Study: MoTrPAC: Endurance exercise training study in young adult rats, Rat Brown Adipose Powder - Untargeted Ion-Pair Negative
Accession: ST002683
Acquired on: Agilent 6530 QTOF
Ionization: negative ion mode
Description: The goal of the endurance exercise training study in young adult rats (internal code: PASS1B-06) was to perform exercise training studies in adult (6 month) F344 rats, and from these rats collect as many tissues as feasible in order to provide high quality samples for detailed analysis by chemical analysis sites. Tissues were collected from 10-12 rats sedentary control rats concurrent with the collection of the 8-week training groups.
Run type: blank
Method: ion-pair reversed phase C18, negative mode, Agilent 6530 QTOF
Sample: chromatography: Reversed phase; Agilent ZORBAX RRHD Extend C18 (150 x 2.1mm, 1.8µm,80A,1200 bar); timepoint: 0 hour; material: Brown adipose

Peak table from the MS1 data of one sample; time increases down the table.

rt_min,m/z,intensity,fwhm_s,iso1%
12.71,514.024,1.5e3,25,-
12.71,377.006,1.5e3,23,-
12.73,373.011,2.2e3,51,-
12.73,671.031,1.9e3,16,-
12.73,401.006,1.8e3,17,-
12.73,425.013,1.5e3,14,-
12.74,405.017,3.2e3,39,-
12.74,515.018,2.8e3,11,-
12.74,343.261,2.5e3,8,-
12.74,457.023,1.9e3,11,-
12.74,649.033,1.8e3,18,-
12.74,286.992,1.7e3,6,-
12.74,783.078,1.6e3,8,-
12.74,518.015,1.5e3,15,-
12.76,613.021,3.7e3,17,-
12.76,473.017,2.8e3,18,-
12.76,441.008,2.5e3,20,-
12.76,355.013,2.1e3,14,-
12.76,289.008,1.7e3,7,-
12.76,268.997,1.7e3,13,-
12.78,527.025,3.0e3,19,-
12.78,483.026,2.8e3,19,-
12.78,499.023,2.8e3,23,-
12.78,397.011,1.9e3,10,-
12.78,703.043,1.8e3,7,-
12.78,743.040,1.5e3,13,-
12.79,659.033,3.1e3,16,-
12.79,611.029,2.9e3,14,-
12.79,689.030,2.2e3,6,-
12.79,299.004,2.0e3,16,-
12.79,383.014,1.8e3,7,-
12.79,544.024,1.6e3,13,-
12.81,161.914,2.9e3,25,-
12.81,541.031,2.7e3,19,-
12.81,477.024,2.5e3,14,-
12.81,449.022,2.4e3,10,-
12.81,651.042,2.1e3,7,-
12.81,339.006,1.9e3,27,-
12.81,307.000,1.7e3,29,-
12.81,478.017,1.6e3,11,-
12.83,437.022,3.3e3,37,-
12.83,465.021,2.9e3,20,-
12.83,425.339,2.4e3,8,-
12.83,571.033,2.2e3,13,-
12.83,381.014,2.2e3,9,-
12.83,262.995,2.0e3,7,-
12.83,242.987,1.5e3,11,-
12.84,387.022,2.7e3,29,-
12.84,699.041,2.3e3,15,-
12.84,703.036,2.1e3,13,-
12.84,214.181,2.0e3,56,-
12.84,409.009,1.9e3,10,-
12.84,562.030,1.5e3,10,-
12.86,533.025,3.5e3,19,47
12.86,495.022,3.0e3,16,-
12.86,532.025,1.9e3,10,-
12.86,538.029,1.7e3,9,-
12.86,341.007,1.7e3,26,-
12.86,578.039,1.6e3,19,-
12.86,223.027,1.6e3,5,-
12.88,705.045,2.7e3,13,-
12.88,431.288,2.3e3,9,-
12.88,143.108,1.6e3,5,-
12.88,373.014,1.6e3,7,-
12.89,629.032,2.9e3,24,-
12.89,401.009,2.2e3,9,-
12.89,399.011,1.7e3,17,-
12.89,564.030,1.7e3,25,-
12.89,608.029,1.7e3,14,-
12.89,548.024,1.6e3,13,-
12.91,593.028,3.7e3,18,-
12.91,391.007,2.6e3,30,-
12.91,400.245,2.4e3,7,-
12.91,439.018,2.0e3,9,-
12.91,112.987,1.7e3,34,-
12.91,636.031,1.6e3,9,-
12.91,620.051,1.5e3,16,-
12.91,392.998,1.5e3,5,-
12.93,514.027,2.0e3,23,-
12.93,331.003,1.8e3,8,-
12.93,807.043,1.5e3,16,-
12.94,401.338,4.3e3,6,-
12.94,475.021,2.7e3,30,-
12.94,445.018,2.6e3,29,-
12.94,435.015,2.4e3,28,-
12.94,739.043,2.0e3,8,-
12.94,363.007,1.9e3,26,-
12.94,358.998,1.8e3,23,-
12.94,395.013,1.7e3,8,-
12.94,411.012,1.6e3,11,-
12.96,765.035,2.3e3,10,-
12.96,731.035,2.2e3,17,-
12.96,745.043,1.8e3,15,-
12.96,588.033,1.7e3,7,-
12.96,560.038,1.7e3,20,-
12.98,565.032,4.1e3,5,-
12.98,525.032,3.6e3,18,-
12.98,390.001,1.9e3,21,-
12.98,803.044,1.6e3,9,-
12.99,509.026,3.1e3,8,-
